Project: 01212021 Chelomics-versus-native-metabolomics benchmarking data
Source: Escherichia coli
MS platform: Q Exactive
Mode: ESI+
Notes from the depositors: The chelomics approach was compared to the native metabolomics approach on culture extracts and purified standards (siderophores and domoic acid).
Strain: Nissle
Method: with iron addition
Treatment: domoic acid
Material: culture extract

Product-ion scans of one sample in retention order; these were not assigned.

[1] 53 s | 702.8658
mz: 90.9772; 158.9642; 226.9516; 294.9391; 362.9264; 430.9145
INTENSITY: 37; 50; 100; 5; 19; 6

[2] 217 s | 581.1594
mz: 142.0686; 167.1181; 207.0621; 213.1058; 215.1210; 245.0779; 247.0924; 285.1093; 289.0679; 291.0838; 293.0993; 323.0552; 325.0704; 394.0935; 396.1084; 464.1333; 466.1516; 485.1724; 503.1828; 537.1705; 563.1493; 581.1601
INTENSITY: 6; 7; 14; 5; 5; 100; 5; 3; 4; 10; 5; 6; 6; 8; 7; 19; 4; 4; 13; 5; 8; 45

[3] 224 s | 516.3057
mz: 86.0971; 147.0758; 153.1023; 159.1130; 169.1338; 171.1127; 173.1284; 183.1489; 197.1290; 199.1079; 201.1223; 211.1443; 219.1344; 225.1713; 246.1458; 255.1084; 280.1656; 298.1761; 381.2161; 399.2223; 401.2859; 516.3086
INTENSITY: 24; 6; 6; 16; 25; 44; 10; 25; 15; 33; 21; 17; 17; 5; 5; 13; 18; 41; 5; 8; 11; 100

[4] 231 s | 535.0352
mz: 86.0971; 104.0533; 120.0812; 142.0687; 144.0844; 183.9515; 188.0741; 201.9630; 203.1030; 217.1348; 244.1296; 245.1287; 259.9713; 278.9897; 293.9585; 294.9402; 301.9804; 302.9887; 319.9905; 347.9680; 348.9764; 535.0353
INTENSITY: 5; 5; 4; 12; 12; 6; 98; 4; 6; 3; 7; 4; 3; 4; 17; 5; 34; 100; 4; 19; 51; 51

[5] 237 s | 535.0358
mz: 86.0968; 120.0816; 129.1023; 142.0683; 144.0845; 169.1335; 183.9515; 188.0741; 241.9400; 259.9714; 293.9569; 294.9430; 301.9805; 302.9885; 347.9698; 348.9763; 535.0352
INTENSITY: 9; 4; 6; 4; 9; 3; 7; 96; 4; 4; 19; 4; 39; 100; 15; 57; 58

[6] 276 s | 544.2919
mz: 86.0971; 157.0974; 171.1134; 183.1494; 185.0923; 185.1650; 187.1439; 197.1294; 199.1084; 201.1235; 211.1444; 213.1601; 215.1395; 229.1181; 247.1297; 280.1654; 282.1457; 298.1762; 326.1715; 413.2010; 457.2664; 544.2943
INTENSITY: 100; 50; 5; 19; 39; 4; 5; 4; 5; 6; 8; 4; 3; 10; 5; 6; 4; 16; 7; 20; 5; 25

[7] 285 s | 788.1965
mz: 86.0971; 159.0478; 167.1181; 173.0712; 174.0789; 181.1342; 201.1022; 207.0596; 213.1058; 215.1214; 245.0778; 247.0934; 248.0778; 261.0710; 262.0747; 292.0664; 311.6959; 327.0291; 472.0851; 601.1268; 744.2042; 788.1927
INTENSITY: 7; 11; 16; 29; 10; 6; 7; 13; 17; 11; 100; 29; 9; 8; 8; 7; 7; 8; 6; 8; 19; 16

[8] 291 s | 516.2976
mz: 86.0971; 132.1019; 143.1181; 159.0914; 171.1130; 173.0713; 174.0790; 187.1080; 187.1444; 197.1650; 201.1238; 204.0694; 214.1556; 215.1033; 229.1183; 231.1701; 268.1661; 272.1611; 286.1400; 357.2137; 385.2065; 488.3360
INTENSITY: 80; 4; 83; 4; 63; 5; 5; 58; 4; 4; 5; 8; 5; 16; 5; 17; 8; 5; 100; 27; 20; 4

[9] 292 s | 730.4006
mz: 86.0971; 157.0974; 183.1496; 185.0922; 187.1087; 201.1238; 205.1181; 211.1444; 215.1388; 229.1182; 280.1653; 298.1422; 298.1763; 316.1477; 326.1710; 395.1935; 413.2032; 498.2938; 508.2771; 526.2891; 613.3200; 730.4013
INTENSITY: 100; 51; 26; 37; 5; 13; 14; 8; 4; 12; 18; 4; 12; 5; 36; 8; 40; 11; 9; 18; 8; 23

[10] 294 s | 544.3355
mz: 86.0971; 120.0810; 136.0759; 141.1017; 157.1333; 169.0971; 171.1127; 183.1133; 183.1495; 187.1080; 199.1807; 201.1235; 203.1394; 211.1439; 227.1750; 229.1185; 243.1339; 300.1556; 342.2038; 356.9691; 385.2427; 413.2402
INTENSITY: 100; 4; 4; 4; 6; 5; 6; 5; 6; 4; 7; 13; 5; 4; 4; 28; 4; 17; 17; 11; 4; 5

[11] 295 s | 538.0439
mz: 304.9889; 322.9817; 350.9767
INTENSITY: 31; 27; 100

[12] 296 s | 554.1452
mz: 86.0971; 173.0712; 229.1547; 233.0742; 261.0694; 367.0783; 554.1453
INTENSITY: 6; 28; 7; 5; 46; 100; 7

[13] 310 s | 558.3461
mz: 86.0971; 157.1336; 185.1288; 185.1649; 187.1079; 187.1442; 197.1286; 199.1807; 201.1238; 213.1600; 215.1032; 215.1388; 227.1754; 231.1707; 243.1339; 245.1860; 268.1647; 283.1667; 314.1723; 328.1879; 328.2245; 441.2710
INTENSITY: 100; 11; 9; 14; 44; 36; 7; 12; 6; 12; 42; 42; 9; 12; 16; 7; 5; 4; 16; 33; 10; 6

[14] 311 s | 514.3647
mz: 86.0959; 173.0711; 185.1648; 200.0944; 215.0818; 270.1812; 293.0414; 294.0442; 295.0374; 325.0676; 326.0706; 327.0643
INTENSITY: 16; 5; 3; 8; 4; 4; 24; 8; 41; 56; 19; 100

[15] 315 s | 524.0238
mz: 128.0532; 156.0479; 159.0918; 245.9453; 255.9647; 273.9773; 289.9924; 291.0001; 297.9400; 304.9888; 308.0027; 317.9493; 322.9800; 332.9786; 345.9857; 350.9765; 378.9821; 404.0059; 436.9864; 480.0282; 480.9774; 524.0200
INTENSITY: 16; 36; 12; 5; 6; 5; 7; 19; 6; 32; 5; 10; 34; 6; 17; 100; 9; 12; 8; 15; 6; 12

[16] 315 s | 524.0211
mz: 128.0530; 156.0479; 159.0918; 245.9453; 273.9767; 289.9926; 290.9999; 297.9401; 304.9886; 305.9874; 308.0019; 317.9489; 322.9795; 332.9774; 345.9852; 350.9765; 378.9834; 404.0063; 436.9857; 480.0281; 480.9763; 524.0190
INTENSITY: 15; 37; 12; 5; 5; 7; 22; 6; 34; 6; 5; 11; 34; 7; 20; 100; 12; 12; 9; 17; 6; 10

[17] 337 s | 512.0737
mz: 86.0970; 173.0713; 182.1186; 200.0950; 210.1128; 226.0891; 230.0672; 231.0585; 232.0664; 260.0622; 261.0686; 293.0414; 311.0518; 325.0134; 325.0677
INTENSITY: 3; 4; 3; 5; 3; 3; 3; 8; 6; 3; 12; 32; 6; 100; 74

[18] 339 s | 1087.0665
mz: 266.0121; 268.0101; 293.9884; 294.9909; 295.9865; 309.9835; 311.9984; 313.9984; 327.9762; 355.9713; 356.9765; 357.9690; 358.9775; 420.8994; 543.0385; 545.0354
INTENSITY: 6; 4; 43; 4; 29; 3; 5; 3; 3; 100; 14; 74; 3; 4; 10; 10

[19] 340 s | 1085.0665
mz: 266.0118; 293.9887; 311.9995; 355.9712; 356.9790; 543.0372
INTENSITY: 6; 37; 4; 100; 5; 13

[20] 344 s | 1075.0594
mz: 142.0688; 187.0664; 188.0744; 279.9290; 291.0002; 296.9568; 297.9406; 304.9786; 305.9870; 308.0026; 321.9755; 322.9718; 350.9669; 351.9747; 352.9826; 360.0003; 379.0350; 423.0245; 466.9962; 494.0440; 494.9927; 538.0339
INTENSITY: 33; 10; 15; 14; 17; 18; 49; 13; 21; 10; 13; 30; 29; 16; 28; 10; 9; 16; 40; 22; 15; 100

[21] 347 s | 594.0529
mz: 160.0633; 173.0711; 174.0789; 175.0867; 188.0740; 201.1023; 206.0509; 261.0694; 262.0772; 265.0466; 276.0723; 293.0414; 326.0213; 327.0292; 343.0239; 406.9861; 513.0878; 514.0961; 594.0530
INTENSITY: 7; 25; 4; 3; 3; 10; 6; 24; 45; 5; 6; 19; 100; 56; 7; 94; 3; 10; 5

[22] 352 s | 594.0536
mz: 86.0969; 136.0760; 159.0917; 160.0636; 173.0712; 175.0869; 201.1026; 206.0511; 239.0299; 261.0693; 262.0772; 265.0467; 276.0724; 293.0407; 301.1552; 326.0213; 327.0295; 343.0235; 406.9861; 513.0883; 514.0953; 594.0551
INTENSITY: 4; 4; 4; 6; 24; 4; 11; 6; 4; 28; 46; 4; 6; 17; 5; 100; 53; 6; 93; 4; 12; 7

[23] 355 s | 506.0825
mz: 265.9886; 283.9991; 291.0383; 303.0382; 319.0152; 337.0258; 435.0448; 460.0939; 506.0822
INTENSITY: 23; 20; 11; 5; 100; 30; 8; 4; 67

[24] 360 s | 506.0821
mz: 77.9902; 86.0971; 137.0231; 265.9887; 283.9984; 291.0377; 311.9558; 311.9853; 319.0150; 337.0262; 435.0417; 460.0893; 462.9133; 506.0817
INTENSITY: 3; 13; 4; 20; 17; 11; 4; 6; 100; 29; 7; 4; 3; 69

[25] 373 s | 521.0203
mz: 78.0006; 78.0047; 86.0972; 128.0531; 130.0684; 174.0585; 235.9473; 259.9704; 276.9303; 293.9575; 294.9415; 301.9808; 302.9888; 311.9813; 312.0137; 313.9806; 319.9900; 347.9267; 347.9673; 348.9769; 475.0157; 521.0204
INTENSITY: 5; 4; 4; 9; 5; 100; 5; 5; 7; 12; 8; 92; 89; 6; 10; 4; 10; 5; 24; 35; 5; 59

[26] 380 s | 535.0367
mz: 120.0812; 142.0685; 144.0844; 183.9516; 188.0742; 259.9702; 260.9780; 276.9324; 278.9886; 293.9583; 301.9808; 302.9887; 319.9914; 347.9694; 348.9766; 535.0361
INTENSITY: 9; 10; 8; 9; 87; 5; 3; 4; 4; 20; 43; 100; 4; 17; 47; 50

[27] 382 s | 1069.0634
mz: 142.0686; 144.0843; 188.0741; 259.9701; 293.9579; 301.9807; 302.9886; 319.9939; 347.9685; 348.9765; 535.0357
INTENSITY: 8; 9; 88; 4; 18; 29; 53; 3; 12; 34; 100

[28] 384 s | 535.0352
mz: 119.0164; 142.0686; 143.0723; 144.0842; 145.0880; 183.9517; 184.9539; 188.0741; 189.0774; 259.9702; 260.9753; 261.9806; 278.9865; 293.9579; 294.9622; 301.9806; 302.9872; 303.9913; 320.9962; 347.9685; 348.9745; 349.9789
INTENSITY: 3; 10; 3; 11; 4; 9; 3; 100; 49; 4; 7; 3; 4; 16; 16; 22; 90; 93; 3; 8; 41; 51

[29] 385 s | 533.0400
mz: 142.0687; 144.0843; 181.9562; 188.0742; 257.9747; 258.9828; 274.9360; 276.9935; 291.9627; 299.9855; 300.9933; 317.9982; 345.9733; 346.9812; 533.0402
INTENSITY: 9; 11; 8; 94; 5; 4; 3; 3; 20; 35; 100; 3; 15; 51; 53

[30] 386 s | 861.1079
mz: 78.0203; 142.0689; 144.0848; 188.0742; 293.9589; 301.9807; 302.9884; 312.1050; 347.9694; 348.9757; 535.0357
INTENSITY: 3; 4; 7; 67; 10; 24; 43; 4; 9; 33; 100

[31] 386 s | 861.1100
mz: 78.0227; 119.0167; 142.0690; 144.0841; 188.0743; 260.9783; 276.9310; 293.9579; 301.9798; 302.9888; 312.0726; 312.1016; 347.9687; 348.9773; 425.1876; 535.0357; 624.6714
INTENSITY: 4; 3; 4; 5; 76; 4; 5; 14; 21; 48; 5; 7; 9; 35; 3; 100; 3

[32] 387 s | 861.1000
mz: 78.0184; 78.0220; 94.0298; 99.9419; 144.0848; 158.1979; 188.0742; 293.9576; 301.9821; 302.9891; 312.0539; 312.0839; 330.7062; 336.8226; 347.9698; 348.9747; 475.1515; 535.0358; 793.0685
INTENSITY: 5; 5; 4; 4; 7; 4; 65; 14; 20; 37; 9; 10; 5; 4; 10; 24; 5; 100; 5

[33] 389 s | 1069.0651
mz: 135.8260; 142.0685; 144.0843; 188.0743; 231.9445; 293.9573; 301.9817; 302.9885; 312.0161; 312.0502; 312.0794; 312.1088; 313.9824; 319.9895; 347.9690; 348.9769; 396.8691; 404.8572; 535.0350; 573.4269
INTENSITY: 4; 6; 10; 84; 4; 20; 26; 42; 4; 9; 9; 5; 4; 4; 10; 22; 4; 4; 100; 4

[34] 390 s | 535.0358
mz: 142.0687; 144.0843; 183.9517; 188.0742; 259.9703; 260.9782; 278.9887; 293.9579; 301.9808; 302.9887; 319.9936; 347.9687; 348.9766; 535.0358
INTENSITY: 9; 9; 8; 89; 5; 4; 4; 18; 33; 100; 3; 15; 47; 52

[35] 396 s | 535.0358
mz: 142.0686; 144.0844; 183.9516; 188.0742; 259.9704; 260.9778; 293.9579; 301.9809; 302.9887; 313.9813; 319.9931; 347.9685; 348.9766; 535.0359
INTENSITY: 9; 8; 8; 94; 4; 4; 18; 36; 100; 3; 4; 16; 49; 51

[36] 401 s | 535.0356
mz: 142.0689; 144.0844; 183.9517; 188.0742; 259.9698; 260.9777; 277.9809; 293.9581; 301.9809; 302.9887; 319.9930; 347.9688; 348.9767; 535.0359
INTENSITY: 9; 9; 8; 93; 4; 4; 3; 19; 43; 100; 4; 15; 47; 52

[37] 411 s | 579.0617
mz: 100.0220; 249.9614; 277.9393; 288.9730; 295.9501; 306.9831; 307.9500; 312.0975; 361.9841; 391.9948; 393.0028; 547.0330; 579.0614
INTENSITY: 7; 9; 64; 4; 18; 8; 23; 4; 6; 13; 100; 10; 11

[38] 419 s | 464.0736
mz: 166.0688; 203.0277; 261.0150; 273.0150; 291.0258; 301.0466; 328.0565; 329.0416; 345.0184; 402.0774; 446.0669; 464.0767
INTENSITY: 37; 11; 11; 5; 100; 4; 10; 13; 10; 4; 35; 14

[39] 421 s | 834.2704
mz: 203.0273; 219.9887; 261.0152; 307.0208
INTENSITY: 6; 22; 12; 100

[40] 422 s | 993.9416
mz: 282.9972; 284.0052; 307.0216; 327.9943; 382.9221; 599.9472
INTENSITY: 17; 27; 3; 14; 100; 3

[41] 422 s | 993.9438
mz: 282.9974; 284.0052; 307.0209; 327.9947; 380.9283; 382.9223; 643.9376
INTENSITY: 21; 27; 6; 15; 4; 100; 5

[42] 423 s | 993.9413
mz: 282.9973; 284.0048; 312.0707; 312.0998; 327.9950; 339.1596; 382.8724; 382.9221; 462.6864; 614.2346; 646.8798
INTENSITY: 14; 18; 4; 6; 14; 3; 5; 100; 3; 4; 4

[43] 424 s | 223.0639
mz: 91.0579; 107.0858; 112.9670; 123.0806; 140.9615; 149.0234; 158.9724; 163.0577; 166.9750; 171.0144; 176.9811; 177.0557; 177.0721; 179.0554; 199.9973; 207.0314; 209.0117; 210.9914; 223.0641
INTENSITY: 4; 1; 3; 2; 4; 7; 5; 2; 2; 2; 2; 2; 2; 2; 3; 8; 15; 3; 100

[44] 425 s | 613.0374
mz: 203.0269; 219.9884; 261.0148; 307.0210; 312.0992; 312.1269
INTENSITY: 6; 28; 14; 100; 3; 4

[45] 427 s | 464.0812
mz: 203.0275; 261.0154; 262.0232; 291.0258; 464.0769
INTENSITY: 9; 10; 3; 100; 13

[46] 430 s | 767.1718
mz: 113.0427; 161.0713; 173.0708; 180.0477; 186.0585; 190.0323; 200.0750; 205.0434; 207.0588; 212.0739; 295.0567; 327.8673; 363.0837; 365.0988; 516.7330; 648.1140; 689.9293; 753.4191; 767.1760
INTENSITY: 7; 13; 5; 5; 11; 100; 9; 15; 13; 31; 9; 4; 17; 51; 5; 86; 5; 4; 10

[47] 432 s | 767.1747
mz: 161.0706; 186.0582; 190.0322; 200.0739; 205.0434; 207.0583; 212.0745; 222.0029; 295.0571; 307.9094; 363.0832; 365.0995; 462.7271; 648.1149; 767.1771
INTENSITY: 13; 12; 100; 6; 18; 15; 37; 6; 13; 6; 22; 42; 7; 84; 12

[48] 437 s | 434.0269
mz: 100.0222; 146.0272; 170.0271; 198.0220; 203.0276; 219.9887; 232.0096; 237.0152; 261.0153; 271.0536; 289.0101; 296.0493; 328.9875; 372.0300; 373.0133; 400.0423; 434.0302
INTENSITY: 4; 7; 5; 28; 5; 53; 3; 5; 66; 32; 100; 4; 6; 3; 7; 12; 34

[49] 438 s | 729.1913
mz: 200.0742; 212.0741; 246.0619; 365.0991
INTENSITY: 10; 22; 5; 100

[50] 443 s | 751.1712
mz: 188.0751; 303.0846; 387.0810; 423.1056; 498.7094
INTENSITY: 8; 11; 100; 10; 3

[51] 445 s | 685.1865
mz: 78.0182; 88.0225; 135.0106; 158.0639; 190.0323; 191.0401; 204.0691; 206.0511; 222.0041; 224.0193; 261.0689; 275.0307; 291.0822; 293.0420; 295.0579; 312.0538; 312.0830; 312.1126; 395.1081; 482.1276; 498.1189; 685.1855
INTENSITY: 4; 3; 5; 4; 100; 6; 60; 5; 8; 15; 6; 9; 14; 22; 24; 4; 5; 5; 10; 4; 35; 19

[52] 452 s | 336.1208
mz: 75.9354; 144.0452; 180.0994; 182.1650; 194.1147; 208.1308; 254.0856; 272.0946; 295.1880; 324.2774; 336.1208
INTENSITY: 1; 2; 12; 1; 11; 4; 2; 4; 5; 1; 100

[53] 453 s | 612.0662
mz: 78.0183; 121.0648; 136.9089; 161.0701; 166.1106; 168.0706; 173.0711; 190.0323; 200.0736; 207.0590; 212.0743; 309.1408; 312.0396; 312.0687; 312.0976; 351.0829; 365.0987; 378.9344; 406.9268; 424.9378; 489.5853; 532.1078
INTENSITY: 7; 6; 4; 5; 5; 4; 4; 49; 5; 10; 11; 4; 6; 9; 7; 7; 41; 5; 6; 6; 5; 100

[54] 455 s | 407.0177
mz: 258.9993; 260.0027; 287.0154; 288.0042; 289.0080; 303.9745; 304.9665; 305.9692; 361.0125; 363.0298; 407.0179
INTENSITY: 4; 7; 4; 4; 7; 4; 28; 100; 16; 9; 57

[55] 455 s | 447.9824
mz: 78.9596; 160.0432; 184.0435; 212.0383; 215.7806; 219.9886; 261.0148; 261.0375; 271.0529; 285.0693; 289.0100; 289.0399; 305.0079; 307.0027; 318.0906; 318.1347; 362.9682; 403.9927; 405.0929; 408.6552; 420.8023; 447.9843
INTENSITY: 6; 5; 8; 18; 5; 40; 65; 5; 5; 35; 100; 8; 7; 13; 5; 5; 16; 42; 5; 5; 5; 70

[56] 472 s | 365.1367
mz: 78.0204; 78.0254; 78.0295; 87.0565; 179.0001; 190.0322; 200.0745; 212.0742; 246.0619; 282.8180; 312.0787; 312.1133; 312.1423; 365.1367
INTENSITY: 2; 3; 2; 2; 2; 5; 14; 34; 6; 2; 3; 5; 2; 100

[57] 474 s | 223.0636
mz: 77.9984; 78.0026; 112.9668; 140.9617; 149.0228; 158.9721; 209.0125; 223.0640
INTENSITY: 10; 20; 13; 20; 20; 10; 13; 100

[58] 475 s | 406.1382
mz: 129.0184; 149.0450; 165.0491; 167.0556; 178.0320; 185.0811; 223.0640; 225.0431; 227.0228; 240.9942; 258.9986; 259.1549; 281.0517; 283.0326; 285.0104; 297.0830; 299.0616; 299.0917; 304.9885; 355.0756; 362.0452; 365.1357
INTENSITY: 23; 30; 5; 39; 5; 15; 100; 58; 13; 4; 14; 5; 15; 4; 5; 15; 61; 5; 12; 6; 9; 16

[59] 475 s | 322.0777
mz: 85.1015; 89.0602; 133.0861; 151.0969; 281.0513; 283.0308; 299.0620; 305.2697
INTENSITY: 5; 17; 4; 27; 19; 11; 100; 10

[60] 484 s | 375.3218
mz: 79.0550; 81.0707; 93.0707; 97.0648; 107.0860; 109.1016; 111.0808; 123.1170; 135.0805; 155.1072; 172.1336; 173.1171
INTENSITY: 77; 59; 42; 27; 92; 78; 43; 29; 100; 37; 79; 51
